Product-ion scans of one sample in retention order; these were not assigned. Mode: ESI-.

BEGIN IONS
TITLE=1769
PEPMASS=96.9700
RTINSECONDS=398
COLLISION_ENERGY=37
52.2049 952
54.5279 995
67.7864 904
85.3487 999
END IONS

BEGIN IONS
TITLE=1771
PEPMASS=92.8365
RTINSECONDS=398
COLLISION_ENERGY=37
50.9179 999
END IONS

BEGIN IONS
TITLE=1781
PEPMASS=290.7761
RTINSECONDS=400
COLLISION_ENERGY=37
94.9255 86
96.9227 52
126.9054 999
290.7762 285
END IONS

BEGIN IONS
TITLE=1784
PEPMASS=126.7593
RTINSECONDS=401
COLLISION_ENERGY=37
126.9053 999
127.0484 6
END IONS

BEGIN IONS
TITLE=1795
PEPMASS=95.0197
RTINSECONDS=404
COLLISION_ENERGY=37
94.9252 999
END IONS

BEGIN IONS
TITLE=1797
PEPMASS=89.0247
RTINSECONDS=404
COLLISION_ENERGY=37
53.9026 121
62.5425 122
65.5551 153
78.6255 138
89.0245 999
END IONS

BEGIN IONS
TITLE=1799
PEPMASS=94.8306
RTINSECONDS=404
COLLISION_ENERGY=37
72.5848 999
88.8886 559
END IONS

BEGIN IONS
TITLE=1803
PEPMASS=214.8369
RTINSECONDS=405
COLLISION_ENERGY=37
71.4957 58
71.4991 91
94.9253 908
96.9223 999
END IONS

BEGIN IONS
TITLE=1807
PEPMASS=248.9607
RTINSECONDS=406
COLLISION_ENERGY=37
82.5609 41
83.6903 45
108.6320 43
112.9859 999
119.7530 41
151.3976 43
237.2713 42
END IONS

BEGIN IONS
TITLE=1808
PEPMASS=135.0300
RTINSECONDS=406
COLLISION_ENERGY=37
75.0089 999
135.0303 241
END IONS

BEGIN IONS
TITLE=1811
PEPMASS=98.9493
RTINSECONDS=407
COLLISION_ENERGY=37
82.9543 48
98.9492 999
END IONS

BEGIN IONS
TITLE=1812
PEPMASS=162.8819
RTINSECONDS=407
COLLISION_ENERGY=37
50.6672 47
52.4985 50
55.5258 44
72.6960 59
82.7075 44
94.9252 999
98.7423 42
103.5263 42
126.9052 751
END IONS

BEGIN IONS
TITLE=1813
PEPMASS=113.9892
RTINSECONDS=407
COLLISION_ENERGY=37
50.0075 935
53.1582 999
60.7679 934
68.8803 903
71.0680 901
79.7376 938
84.4687 888
107.2845 864
END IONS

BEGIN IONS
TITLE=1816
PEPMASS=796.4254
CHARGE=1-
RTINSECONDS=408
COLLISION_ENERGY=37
92.9282 999
94.9253 830
96.9221 78
150.8871 94
152.8843 94
212.8403 52
266.8040 201
268.8012 527
270.7982 430
272.7952 93
326.7603 153
328.7571 273
330.7524 67
446.6674 53
END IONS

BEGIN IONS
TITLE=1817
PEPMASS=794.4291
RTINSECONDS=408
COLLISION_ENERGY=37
92.9282 999
94.9253 600
150.8868 115
152.8840 107
210.8434 71
266.8048 150
268.8016 232
270.7988 124
326.7603 103
328.7578 86
END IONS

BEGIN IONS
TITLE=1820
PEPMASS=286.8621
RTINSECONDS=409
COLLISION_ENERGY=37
92.9282 999
102.9570 65
END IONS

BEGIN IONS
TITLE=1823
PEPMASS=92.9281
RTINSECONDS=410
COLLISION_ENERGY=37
51.0587 8
63.9494 8
78.9458 7
92.9282 999
END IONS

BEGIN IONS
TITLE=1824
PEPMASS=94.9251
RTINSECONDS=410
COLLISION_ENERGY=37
71.7816 37
82.9666 9
94.9253 999
END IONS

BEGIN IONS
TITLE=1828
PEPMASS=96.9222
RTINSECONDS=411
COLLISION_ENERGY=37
63.9789 8
82.0889 9
96.9223 999
END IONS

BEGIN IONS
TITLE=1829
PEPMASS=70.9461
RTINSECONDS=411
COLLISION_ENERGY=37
60.2568 43
67.7403 45
70.9462 999
END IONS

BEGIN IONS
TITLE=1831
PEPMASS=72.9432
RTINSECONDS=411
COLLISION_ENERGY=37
66.7028 61
72.9433 999
END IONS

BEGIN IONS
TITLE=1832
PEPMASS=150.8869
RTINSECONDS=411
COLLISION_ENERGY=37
92.9282 999
END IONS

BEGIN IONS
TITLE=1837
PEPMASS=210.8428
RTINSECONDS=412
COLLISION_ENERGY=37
92.9282 983
94.9253 999
END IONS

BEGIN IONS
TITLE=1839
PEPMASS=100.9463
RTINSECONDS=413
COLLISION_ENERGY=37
84.9514 49
100.9464 999
END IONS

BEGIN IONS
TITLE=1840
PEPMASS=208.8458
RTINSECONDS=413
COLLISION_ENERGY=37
92.9282 999
END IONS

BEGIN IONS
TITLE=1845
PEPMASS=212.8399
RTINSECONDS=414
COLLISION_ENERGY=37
92.9282 266
94.9253 999
96.9222 226
END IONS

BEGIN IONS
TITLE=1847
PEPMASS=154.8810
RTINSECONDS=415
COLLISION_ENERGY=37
94.9253 999
96.9223 452
END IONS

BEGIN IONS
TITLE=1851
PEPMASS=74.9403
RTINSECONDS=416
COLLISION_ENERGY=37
71.2262 232
72.9932 999
74.9406 161
END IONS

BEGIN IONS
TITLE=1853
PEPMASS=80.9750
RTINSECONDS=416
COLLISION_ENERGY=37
51.2898 999
56.1200 833
58.7776 796
59.2323 835
END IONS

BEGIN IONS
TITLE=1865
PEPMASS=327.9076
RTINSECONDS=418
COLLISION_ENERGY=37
126.9053 999
END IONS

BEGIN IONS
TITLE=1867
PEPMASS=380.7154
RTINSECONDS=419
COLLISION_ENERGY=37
126.9053 999
380.7149 109
END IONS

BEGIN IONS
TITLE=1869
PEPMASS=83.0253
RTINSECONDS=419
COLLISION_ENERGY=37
83.0253 999
END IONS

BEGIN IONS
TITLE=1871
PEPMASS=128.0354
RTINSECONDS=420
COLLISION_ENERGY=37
53.2465 31
56.8649 29
71.3650 173
71.3684 29
112.2453 31
128.0357 999
END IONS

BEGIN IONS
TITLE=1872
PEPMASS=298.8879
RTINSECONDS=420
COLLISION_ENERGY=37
94.9253 999
102.9571 223
104.9542 227
126.9055 69
END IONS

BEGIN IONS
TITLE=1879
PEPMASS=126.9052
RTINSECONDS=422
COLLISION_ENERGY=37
126.9053 999
END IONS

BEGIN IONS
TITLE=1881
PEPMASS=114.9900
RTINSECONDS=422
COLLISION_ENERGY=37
51.9124 981
62.9512 999
68.9953 985
END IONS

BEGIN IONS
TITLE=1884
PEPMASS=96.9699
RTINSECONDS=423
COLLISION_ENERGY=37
62.9061 194
71.0185 999
END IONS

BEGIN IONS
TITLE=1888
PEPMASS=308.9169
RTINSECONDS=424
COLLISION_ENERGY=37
104.9541 999
112.9862 128
END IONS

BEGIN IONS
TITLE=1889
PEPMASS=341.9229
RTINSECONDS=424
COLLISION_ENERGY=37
126.9055 999
END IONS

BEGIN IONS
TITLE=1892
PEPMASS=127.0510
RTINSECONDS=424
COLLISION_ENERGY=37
126.9053 999
END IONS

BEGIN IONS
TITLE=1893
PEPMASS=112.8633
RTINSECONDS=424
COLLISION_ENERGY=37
51.1976 215
68.9958 337
71.0856 184
84.9909 999
92.6755 204
END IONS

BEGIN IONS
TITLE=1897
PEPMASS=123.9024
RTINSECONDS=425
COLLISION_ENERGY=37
57.6147 24
79.9577 276
123.9024 999
END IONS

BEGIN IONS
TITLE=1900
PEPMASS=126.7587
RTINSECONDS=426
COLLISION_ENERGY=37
126.9053 999
127.0496 5
END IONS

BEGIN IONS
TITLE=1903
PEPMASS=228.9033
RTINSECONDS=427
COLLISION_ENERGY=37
92.9283 999
102.9571 307
END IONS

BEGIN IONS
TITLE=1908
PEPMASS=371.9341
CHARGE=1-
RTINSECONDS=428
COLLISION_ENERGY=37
70.8295 42
70.8337 60
126.9053 999
END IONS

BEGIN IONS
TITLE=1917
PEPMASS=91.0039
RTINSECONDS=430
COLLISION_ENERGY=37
53.1352 999
END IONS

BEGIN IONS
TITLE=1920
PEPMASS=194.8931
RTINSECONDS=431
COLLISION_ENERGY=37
126.9053 999
END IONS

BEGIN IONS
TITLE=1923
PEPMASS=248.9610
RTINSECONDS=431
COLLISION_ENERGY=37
112.9860 999
END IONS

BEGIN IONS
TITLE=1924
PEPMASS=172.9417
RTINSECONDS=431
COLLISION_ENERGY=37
104.9541 999
113.2991 43
128.1597 42
END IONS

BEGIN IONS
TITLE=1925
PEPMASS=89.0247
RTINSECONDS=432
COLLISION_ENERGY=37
56.9928 196
89.0247 999
END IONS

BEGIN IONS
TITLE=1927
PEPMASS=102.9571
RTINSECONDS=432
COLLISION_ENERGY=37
59.0138 999
59.1313 174
72.6981 223
74.9621 960
END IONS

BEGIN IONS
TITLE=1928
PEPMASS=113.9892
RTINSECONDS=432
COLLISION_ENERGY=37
57.0330 737
59.8521 656
73.0993 999
END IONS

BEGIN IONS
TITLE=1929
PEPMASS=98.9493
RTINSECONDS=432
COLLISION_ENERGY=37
82.9542 43
98.9493 999
END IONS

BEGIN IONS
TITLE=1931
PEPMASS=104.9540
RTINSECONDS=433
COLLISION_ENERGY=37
50.8780 88
53.9169 100
64.4914 98
70.5303 999
76.9590 395
94.4519 96
97.3820 213
104.9536 138
END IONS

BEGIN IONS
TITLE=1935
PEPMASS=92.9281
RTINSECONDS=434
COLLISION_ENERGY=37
56.3622 27
70.6713 183
75.6945 20
92.9282 999
END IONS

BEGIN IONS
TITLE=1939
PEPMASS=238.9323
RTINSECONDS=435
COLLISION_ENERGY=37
102.9570 999
112.9859 90
END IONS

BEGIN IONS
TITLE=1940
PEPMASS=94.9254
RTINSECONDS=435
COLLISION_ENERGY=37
51.4052 29
51.8403 31
58.3261 28
66.5944 33
71.6900 88
71.6936 46
94.9254 999
END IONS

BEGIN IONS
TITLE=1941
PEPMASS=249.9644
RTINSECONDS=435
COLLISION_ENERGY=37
112.9859 999
113.9892 900
138.1254 60
164.9613 74
END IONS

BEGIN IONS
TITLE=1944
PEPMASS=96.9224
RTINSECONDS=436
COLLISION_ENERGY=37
70.7469 253
71.2624 579
71.2665 999
73.3311 224
96.9223 575
END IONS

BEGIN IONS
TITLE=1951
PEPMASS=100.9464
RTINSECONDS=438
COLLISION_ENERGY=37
57.0344 16
72.0047 38
84.9513 36
100.9464 999
END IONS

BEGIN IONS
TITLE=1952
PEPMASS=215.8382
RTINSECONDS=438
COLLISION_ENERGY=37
51.0212 22
73.0376 29
79.0887 29
126.9054 529
215.8384 999
END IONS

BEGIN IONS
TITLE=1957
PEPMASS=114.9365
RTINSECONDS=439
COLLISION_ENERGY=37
56.4427 36
56.6141 37
58.3279 44
60.6586 44
89.5859 45
110.7839 47
110.9737 50
114.9366 999
END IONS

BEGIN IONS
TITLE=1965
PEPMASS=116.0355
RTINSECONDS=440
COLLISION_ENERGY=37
51.9414 716
52.3034 759
54.4466 999
54.8716 724
72.2107 697
89.7878 822
98.0251 714
END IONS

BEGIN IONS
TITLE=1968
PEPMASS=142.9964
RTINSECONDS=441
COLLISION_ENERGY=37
50.6474 190
54.1286 192
62.4851 236
63.2563 213
74.2465 184
74.4801 192
75.0090 999
81.3968 238
84.9191 207
89.4743 201
92.1823 188
93.9726 190
97.1482 188
END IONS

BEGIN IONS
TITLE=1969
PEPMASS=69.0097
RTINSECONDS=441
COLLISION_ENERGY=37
53.8574 474
60.7074 447
61.0285 415
63.4750 473
69.0097 999
END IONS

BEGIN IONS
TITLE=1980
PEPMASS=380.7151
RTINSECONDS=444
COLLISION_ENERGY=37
126.9054 999
380.7159 127
END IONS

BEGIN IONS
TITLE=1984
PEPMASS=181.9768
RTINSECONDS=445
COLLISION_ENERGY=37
89.9537 166
112.9859 200
113.9890 999
124.0076 147
END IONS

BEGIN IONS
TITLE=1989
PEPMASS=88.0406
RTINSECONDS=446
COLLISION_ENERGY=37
50.8234 131
60.7553 133
70.9169 143
88.0407 999
END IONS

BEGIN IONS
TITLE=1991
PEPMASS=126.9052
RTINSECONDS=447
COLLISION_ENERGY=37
126.9054 999
127.0479 7
END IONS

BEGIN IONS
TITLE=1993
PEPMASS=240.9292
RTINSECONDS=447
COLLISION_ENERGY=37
104.9542 999
END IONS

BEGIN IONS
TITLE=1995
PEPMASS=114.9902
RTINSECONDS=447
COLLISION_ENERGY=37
72.1419 999
82.7224 472
97.2116 511
END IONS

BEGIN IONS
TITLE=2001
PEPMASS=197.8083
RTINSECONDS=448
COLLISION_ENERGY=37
53.3884 818
58.7404 887
60.5654 819
65.5820 808
100.7236 999
120.3584 921
152.8961 879
END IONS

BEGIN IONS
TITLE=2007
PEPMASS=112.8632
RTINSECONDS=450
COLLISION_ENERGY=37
50.4487 399
52.6032 415
68.9958 706
72.4281 815
84.9907 999
87.8430 420
103.1776 430
109.7617 427
END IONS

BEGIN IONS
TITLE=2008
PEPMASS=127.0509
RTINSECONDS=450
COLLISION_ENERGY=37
126.9054 999
127.0489 7
END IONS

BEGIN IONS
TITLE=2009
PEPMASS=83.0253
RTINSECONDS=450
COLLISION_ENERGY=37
61.1988 98
72.9132 100
83.0254 999
END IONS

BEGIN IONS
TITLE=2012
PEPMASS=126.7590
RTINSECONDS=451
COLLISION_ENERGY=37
126.7573 10
126.9052 999
127.0480 8
END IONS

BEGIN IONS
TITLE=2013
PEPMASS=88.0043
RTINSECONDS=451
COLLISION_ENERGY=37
62.3044 941
84.5541 999
END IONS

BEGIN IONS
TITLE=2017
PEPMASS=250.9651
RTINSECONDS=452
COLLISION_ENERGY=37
112.9858 815
114.9900 999
137.8992 162
173.0385 160
END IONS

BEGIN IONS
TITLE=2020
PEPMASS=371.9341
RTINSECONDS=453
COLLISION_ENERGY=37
126.9053 999
END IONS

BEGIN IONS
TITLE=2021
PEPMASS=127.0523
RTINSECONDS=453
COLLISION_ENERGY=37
126.9052 999
127.0494 7
END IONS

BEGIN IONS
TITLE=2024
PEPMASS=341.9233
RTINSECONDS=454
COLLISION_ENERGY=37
69.9649 43
72.3915 71
126.9053 999
END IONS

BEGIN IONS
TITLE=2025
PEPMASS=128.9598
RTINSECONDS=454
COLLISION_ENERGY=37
57.6149 892
62.0240 921
95.7364 999
END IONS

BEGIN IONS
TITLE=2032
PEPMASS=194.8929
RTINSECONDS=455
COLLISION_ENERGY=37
126.9054 999
END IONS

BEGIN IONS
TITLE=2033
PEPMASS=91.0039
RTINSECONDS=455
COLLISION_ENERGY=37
59.2612 938
76.5690 999
84.4317 923
END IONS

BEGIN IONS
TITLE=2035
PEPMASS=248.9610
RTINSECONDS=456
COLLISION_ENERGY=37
112.9859 999
END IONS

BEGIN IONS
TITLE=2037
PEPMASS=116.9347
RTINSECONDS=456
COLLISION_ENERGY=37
72.9491 71
73.0296 463
116.9347 999
END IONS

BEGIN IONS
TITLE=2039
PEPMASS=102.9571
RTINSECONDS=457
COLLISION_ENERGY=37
59.0139 999
60.2292 76
60.4874 65
61.9592 75
64.5628 69
66.2625 91
72.7001 112
74.9621 117
END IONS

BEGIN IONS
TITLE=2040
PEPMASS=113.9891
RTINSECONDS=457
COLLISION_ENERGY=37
73.3811 820
89.4374 999
94.5458 976
97.8010 828
END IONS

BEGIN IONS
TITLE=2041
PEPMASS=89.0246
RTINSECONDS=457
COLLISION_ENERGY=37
55.1308 167
57.1934 171
57.6101 176
89.0246 999
END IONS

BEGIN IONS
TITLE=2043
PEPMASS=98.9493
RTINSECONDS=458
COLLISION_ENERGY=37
70.5323 42
82.9544 49
98.9493 999
END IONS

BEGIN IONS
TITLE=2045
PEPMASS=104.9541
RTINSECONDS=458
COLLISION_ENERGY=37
57.7717 999
END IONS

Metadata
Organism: Mus musculus
MS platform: Thermo Q Exactive Plus Orbitrap
Material: primary hepatocytes
Treatment: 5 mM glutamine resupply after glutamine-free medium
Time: 60 min after glutamine
Genotype: wild type
Run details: chromatography: Other; HILICpak VT50 2D column (150 mm x 2.0 mm, 5 µm particle size, Shodex, Japan)
Project: GLS2KO vs WT mouse hepatocytes
Accession: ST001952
